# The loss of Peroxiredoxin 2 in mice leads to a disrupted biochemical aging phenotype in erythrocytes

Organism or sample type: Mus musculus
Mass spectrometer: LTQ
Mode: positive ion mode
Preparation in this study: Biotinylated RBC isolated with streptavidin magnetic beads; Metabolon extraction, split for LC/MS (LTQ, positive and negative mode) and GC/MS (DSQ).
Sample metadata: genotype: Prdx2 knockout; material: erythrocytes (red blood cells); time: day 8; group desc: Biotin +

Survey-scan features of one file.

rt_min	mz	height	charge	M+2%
0.53	105.0	1.3e5	1	-
0.54	166.9	1.0e5	-	-
0.55	150.9	1.9e5	-	-
0.56	133.0	9.6e4	1	-
0.57	147.2	2.9e5	1	-
0.57	146.3	9.8e4	-	-
0.60	417.3	9.2e4	1	-
0.61	378.8	9.0e4	1	-
0.62	682.6	1.1e5	1	24
0.63	614.6	1.4e5	1	29
0.64	107.0	1.0e6	1	9
0.64	190.8	9.4e5	1	12
0.64	123.0	6.4e5	-	-
0.64	168.8	4.4e5	-	-
0.64	258.9	4.0e5	1	16
0.64	326.7	3.7e5	1	15
0.64	342.8	3.3e5	1	-
0.64	152.8	3.0e5	-	-
0.64	242.9	2.9e5	-	-
0.64	274.9	2.8e5	-	-
0.64	478.7	2.5e5	1	28
0.64	410.7	2.5e5	1	24
0.64	206.9	2.4e5	-	-
0.64	494.6	2.2e5	1	-
0.64	546.6	2.1e5	1	22
0.64	310.8	2.0e5	1	-
0.64	562.6	2.0e5	1	27
0.64	462.7	2.0e5	1	18
0.64	630.6	1.5e5	1	-
0.64	426.7	1.5e5	1	-
0.64	646.5	1.4e5	1	-
0.64	698.5	1.3e5	1	-
0.64	714.5	1.2e5	1	-
0.64	358.8	1.2e5	-	-
0.64	578.6	1.2e5	1	-
0.64	125.0	1.2e5	-	-
0.64	530.7	1.1e5	1	-
0.64	782.4	1.1e5	1	-
0.64	766.5	1.1e5	1	-
0.64	510.6	1.0e5	1	-
0.64	344.8	1.0e5	-	-
0.64	598.6	9.1e4	1	23
0.64	189.2	1.9e6	-	-
0.64	227.1	2.5e5	-	-
0.64	159.0	2.1e5	-	-
0.64	294.9	1.2e5	1	15
0.64	866.5	8.9e4	1	-
0.65	104.1	1.4e6	1	-
0.65	175.0	8.2e5	1	6
0.65	246.1	9.5e4	1	-
0.65	198.2	8.8e4	-	-
0.66	106.1	5.0e5	-	-
0.66	185.1	1.3e5	-	-
0.66	147.1	3.2e6	1	1
0.66	134.1	1.1e5	-	-
0.66	133.2	1.1e5	-	-
0.67	210.1	5.5e5	-	-
0.67	226.1	4.7e5	-	-
0.67	120.1	1.1e5	-	-
0.67	205.1	4.9e5	1	-
0.67	397.0	2.0e5	1	-
0.67	268.1	1.1e5	1	-
0.68	285.9	1.8e6	1	4
0.68	258.1	5.1e5	1	2
0.68	202.0	3.7e5	-	-
0.68	356.2	2.6e5	-	-
0.68	472.8	1.5e5	1	7
0.68	162.2	1.0e5	1	-
0.69	170.1	9.2e5	1	3
0.69	357.0	5.5e5	1	9
0.69	339.1	2.9e5	1	6
0.69	374.9	2.9e5	1	6
0.69	152.1	2.8e5	-	-
0.69	219.9	1.3e5	1	-
0.69	187.9	1.3e5	-	-
0.69	374.0	1.1e5	-	-
0.69	201.2	9.0e4	-	-
0.69	118.1	4.7e5	1	-
0.69	176.1	2.0e5	1	6
0.73	146.2	1.5e5	-	-
0.73	132.1	4.8e5	-	-
0.76	116.1	2.2e5	-	-
0.79	230.1	3.3e5	1	6
0.79	457.1	1.8e5	1	25
0.84	335.1	1.0e5	-	-
0.90	160.1	6.4e5	1	-
1.01	118.1	2.0e5	-	-
1.06	204.1	2.1e6	1	1
1.09	170.1	1.3e7	1	1
1.09	338.8	3.5e5	1	5
1.09	563.8	1.3e5	1	-
1.11	348.1	1.8e5	1	7
1.13	153.1	3.5e7	1	5
1.13	304.8	9.3e5	1	-
1.13	304.0	2.0e5	-	-
1.13	338.1	3.4e5	1	5
1.14	150.1	5.8e5	-	-
1.14	151.2	1.5e5	-	-
1.16	308.1	1.3e7	1	6
1.16	614.8	8.5e5	1	13
1.16	114.2	2.8e5	1	-
1.16	921.7	1.9e5	-	-
1.16	614.1	8.8e4	-	-
1.17	123.1	4.3e5	-	-
1.18	137.1	5.3e5	1	-
1.23	349.0	1.1e5	1	5
1.24	664.0	1.7e6	1	5
1.24	332.7	2.0e5	1	-
1.26	262.2	2.0e5	1	3
1.27	202.2	1.4e5	1	16
1.30	124.1	1.2e6	1	-
1.30	360.2	1.1e5	1	4
1.30	129.1	1.1e5	-	-
1.31	107.1	6.0e5	1	2
1.31	290.1	4.7e5	1	-
1.31	138.9	3.6e5	1	-
1.32	123.1	9.4e4	-	-
1.35	186.1	1.2e7	1	1
1.35	613.2	6.1e6	1	12
1.35	920.0	3.5e5	-	-
1.35	370.9	1.2e5	1	6
1.36	307.2	1.8e7	1	1
1.36	185.3	8.1e5	-	-
1.46	132.1	9.8e4	-	-
1.50	269.0	4.7e5	1	4
1.50	138.2	1.1e5	-	-
1.51	135.1	4.2e7	1	1
1.51	268.1	1.7e5	-	-
1.51	528.9	1.4e5	1	-
1.52	132.2	3.3e5	1	-
1.55	126.1	1.0e5	-	-
1.62	169.1	1.1e5	-	-
1.63	152.1	1.1e5	-	-
1.65	182.1	9.5e4	1	-
1.67	168.1	1.3e5	-	-
1.72	181.1	9.8e4	-	-
1.86	174.1	2.6e7	1	1
1.86	347.0	9.3e5	1	2
1.86	173.3	1.7e6	-	-
1.86	346.0	1.8e5	-	-
1.86	567.9	1.1e5	1	10
1.87	172.2	1.0e5	-	-
1.88	247.1	1.4e5	1	-
1.88	166.1	1.4e5	-	-
1.98	226.0	1.5e5	1	-
1.98	212.0	1.5e5	-	-
1.98	195.2	1.2e5	-	-
1.98	231.1	9.6e4	-	-
2.04	220.1	1.5e5	1	8
2.12	195.9	1.7e5	-	-
2.18	129.1	1.2e5	-	-
2.22	210.1	2.3e7	1	2
2.22	419.0	1.0e6	1	5
2.22	418.3	3.7e5	-	-
2.23	209.2	1.9e6	-	-
2.27	270.0	1.9e5	1	-
2.30	130.2	9.3e5	1	-
2.30	240.1	9.5e4	1	-
2.49	114.1	3.6e5	1	-
2.50	314.1	1.6e5	1	-
2.57	198.1	1.1e5	-	-
2.58	197.0	3.1e5	-	-
2.59	192.1	1.3e5	1	-
2.60	169.1	4.5e6	-	-
2.60	186.0	2.1e6	1	4
2.60	170.1	1.1e6	1	-
2.60	191.1	4.1e5	-	-
2.60	359.0	2.1e5	-	-
2.60	336.8	1.8e5	1	5
2.60	358.2	1.2e5	-	-
2.61	168.2	8.7e5	-	-
2.61	190.1	8.8e4	-	-
2.61	167.0	8.8e4	-	-
2.62	352.8	1.2e5	-	-
2.62	201.9	2.2e6	1	-
2.62	384.8	2.1e5	-	-
2.63	185.1	1.0e7	-	-
2.63	368.8	2.7e6	1	3
2.63	457.2	8.5e5	1	13
2.63	207.1	5.4e5	1	-
2.63	368.0	5.1e5	-	-
2.63	385.6	4.2e5	1	4
2.63	390.9	3.9e5	1	6
2.63	390.2	1.3e5	-	-
2.63	605.9	9.9e4	-	-
2.64	184.3	6.3e5	-	-
2.64	201.3	5.8e5	-	-
2.70	358.2	1.1e5	1	7
2.72	150.1	3.1e5	-	-
2.72	195.9	1.4e5	-	-
2.74	200.1	5.5e7	1	-
2.74	202.1	1.7e7	1	1
2.74	400.7	7.6e5	1	15
2.75	398.7	1.5e6	1	-
2.75	593.8	2.1e5	1	-
2.76	398.1	1.6e5	-	-
2.84	388.2	8.7e4	1	-
2.86	402.2	1.1e5	1	5
2.93	195.1	8.9e4	-	-
2.96	244.0	1.3e7	1	-
2.96	246.0	1.2e7	1	1
2.96	488.5	2.3e5	1	28
2.96	486.6	1.7e5	-	-
2.99	195.9	3.1e5	-	-
2.99	197.1	2.2e5	-	-
2.99	394.5	1.1e5	-	-
3.11	299.1	7.7e5	1	11
3.18	234.0	5.3e6	1	2
3.18	454.9	5.4e5	1	4
3.18	239.1	5.4e5	1	-
3.18	449.5	2.7e5	1	4
3.18	217.1	1.7e6	1	2
3.18	139.2	1.5e5	1	-
3.25	442.2	1.2e5	1	12
3.27	327.1	3.7e5	1	11
3.28	394.4	9.5e4	-	-
3.41	151.1	1.8e6	1	2
3.41	173.0	1.4e5	-	-
3.54	166.1	9.9e4	-	-
3.55	447.0	1.2e5	-	-
3.55	199.0	4.1e6	1	-
3.55	182.1	2.0e6	1	2
3.55	204.1	4.9e5	1	-
3.55	382.9	1.7e5	-	-
3.55	383.9	9.6e4	1	28
3.56	181.2	7.5e6	-	-
3.56	203.1	1.7e6	-	-
3.56	180.2	1.0e6	-	-
3.56	135.2	8.9e5	-	-
3.56	360.7	4.1e5	-	-
3.56	136.2	2.5e5	1	-
3.56	361.7	1.9e5	1	-
3.56	445.9	1.5e5	-	-
3.56	359.9	1.4e5	-	-
3.56	179.2	1.3e5	-	-
3.56	579.1	1.1e5	1	29
3.56	423.2	9.1e4	-	-
3.56	315.0	8.9e4	-	-
3.57	198.0	1.6e7	-	-
3.57	377.6	4.8e5	-	-
3.57	378.7	2.1e5	1	7
3.57	376.6	1.5e5	-	-
3.57	239.9	9.9e4	-	-
3.57	202.1	2.4e5	-	-
3.64	173.0	1.5e5	-	-
3.64	189.9	1.1e5	-	-
3.77	316.0	1.5e5	1	9
3.79	167.0	1.9e5	-	-
3.80	150.1	1.5e6	-	-
3.80	151.1	5.1e5	-	-
3.80	172.1	1.1e5	-	-
3.80	394.5	1.1e5	-	-
3.80	149.0	1.2e5	-	-
3.81	378.0	1.5e5	-	-
3.81	377.1	1.2e5	-	-
3.89	394.5	9.7e4	-	-
3.92	361.2	1.3e5	1	8
3.92	206.1	1.1e5	-	-
3.95	320.0	1.8e5	-	-
3.95	195.9	1.6e5	-	-
3.96	319.0	2.5e5	-	-
3.96	288.2	1.8e5	1	-
3.96	324.3	1.6e5	-	-
3.96	301.2	1.5e5	-	-
3.96	302.1	1.3e5	-	-
3.96	318.2	8.7e4	-	-
4.11	394.5	1.3e5	-	-
4.19	212.0	1.6e6	1	5
4.19	195.1	3.5e5	-	-
4.19	254.0	9.3e4	-	-
4.19	217.1	1.6e5	-	-
4.24	278.2	1.3e7	1	2
4.24	591.0	9.3e4	-	-
4.38	394.5	1.1e5	-	-
4.43	394.5	1.2e5	-	-
4.58	226.0	1.1e6	1	5
4.58	209.2	1.8e5	-	-
4.58	231.1	1.1e5	-	-
4.58	268.0	1.0e5	-	-
4.59	209.1	1.8e5	-	-
4.60	514.2	2.0e5	1	11
4.60	390.1	1.0e5	-	-
4.60	389.0	9.6e4	-	-
4.63	332.0	3.3e5	1	6
4.63	314.2	2.6e5	-	-
4.63	315.1	1.3e5	-	-
4.63	336.2	1.3e5	-	-
4.63	269.2	1.1e5	-	-
4.63	331.0	5.3e5	-	-
4.63	268.2	2.2e5	-	-
4.67	615.3	4.0e5	1	7
4.69	223.0	3.3e5	1	-
4.72	576.6	9.4e4	1	30
4.73	585.4	1.1e5	-	-
4.73	586.4	8.8e4	1	17
4.74	594.2	1.6e5	1	-
4.74	603.0	2.0e5	-	-
4.74	603.9	1.5e5	-	-
4.74	749.2	1.1e5	-	-
4.75	611.8	2.3e5	1	24
4.75	604.9	1.2e5	1	-
4.75	613.7	9.9e4	-	-
4.76	621.5	1.5e5	-	-
4.76	771.3	1.2e5	1	-
4.76	617.1	1.0e5	1	-
4.76	629.4	3.2e5	1	-
4.76	622.6	1.7e5	-	-
4.76	782.2	1.2e5	1	-
4.76	533.4	1.0e5	-	-
4.77	638.2	2.8e5	-	-
4.77	639.2	2.7e5	1	-
4.77	631.3	1.4e5	-	-
4.77	793.2	1.0e5	-	-
4.77	528.2	9.8e4	-	-
4.77	634.7	9.7e4	-	-
4.77	535.8	9.4e4	-	-
4.77	619.2	8.8e4	-	-
4.78	647.1	4.1e5	1	-
4.78	804.4	1.6e5	1	-
4.78	643.6	1.4e5	-	-
4.78	542.3	1.4e5	-	-
4.78	534.8	1.2e5	-	-
4.78	655.8	3.0e5	-	-
4.78	656.8	2.5e5	-	-
4.78	550.3	2.3e5	-	-
4.78	652.4	1.6e5	1	-
4.78	549.6	1.4e5	-	-
4.78	815.2	1.1e5	-	-
4.78	171.2	1.1e5	-	-
4.78	816.3	1.0e5	1	-
4.79	664.7	3.4e5	-	-
4.79	665.6	2.9e5	-	-
4.79	557.7	2.8e5	-	-
4.79	657.8	1.9e5	1	-
4.79	556.8	1.6e5	-	-
4.79	648.9	1.5e5	-	-
4.79	661.3	1.2e5	1	-
4.79	654.4	1.0e5	-	-
4.79	158.2	9.5e4	-	-
4.79	651.1	9.0e4	-	-
4.79	663.2	8.8e4	-	-
4.80	564.4	4.4e5	1	13
4.80	674.4	3.6e5	1	27
4.80	673.5	3.6e5	-	-
4.80	666.7	2.2e5	-	-
4.80	670.2	1.5e5	1	-
4.80	671.9	1.2e5	-	-
4.80	838.4	1.1e5	1	-
4.80	678.2	9.6e4	-	-
4.80	691.1	5.1e5	1	-
4.80	682.3	4.4e5	1	-
4.80	572.4	3.5e5	1	-
4.80	571.6	3.3e5	-	-
4.80	579.8	3.0e5	1	-
4.80	684.3	2.0e5	-	-
4.80	848.2	1.8e5	1	25
4.80	678.9	1.7e5	-	-
4.80	687.7	1.3e5	-	-
4.80	569.1	1.1e5	-	-
4.80	561.7	1.0e5	-	-
4.80	668.7	9.3e4	-	-
4.81	586.3	3.7e5	-	-
4.81	693.0	2.0e5	1	-
4.81	696.3	2.0e5	-	-
4.81	576.3	1.7e5	-	-
4.81	859.4	1.5e5	-	-
4.81	256.1	1.4e5	-	-
4.81	581.8	1.4e5	-	-
4.81	244.2	1.4e5	-	-
4.81	686.3	1.2e5	-	-
4.81	681.0	1.2e5	-	-
4.81	577.4	1.2e5	-	-
4.81	688.8	1.1e5	-	-
4.81	584.2	9.2e4	-	-
4.81	583.6	9.0e4	-	-
4.82	708.7	5.1e5	1	-
4.82	601.9	4.5e5	1	-
4.82	593.7	4.4e5	-	-
4.82	594.6	3.7e5	1	25
4.82	587.1	3.6e5	-	-
4.82	699.9	3.5e5	-	-
4.82	588.0	3.1e5	-	-
4.82	700.8	2.8e5	-	-
4.82	701.9	2.5e5	-	-
4.82	705.2	1.7e5	-	-
4.82	590.9	1.5e5	-	-
4.82	883.6	1.3e5	-	-
4.82	698.5	1.2e5	-	-
4.82	703.9	1.2e5	-	-
4.82	591.7	1.1e5	-	-
4.82	589.6	9.5e4	-	-
4.82	695.1	9.4e4	-	-
4.82	712.7	9.1e4	-	-
4.82	616.3	2.2e6	1	10
4.82	615.6	5.5e5	-	-
4.82	601.0	5.0e5	-	-
4.82	609.2	4.6e5	1	-
4.82	717.5	4.3e5	-	-
4.82	727.2	3.5e5	-	-
4.82	614.3	2.7e5	-	-
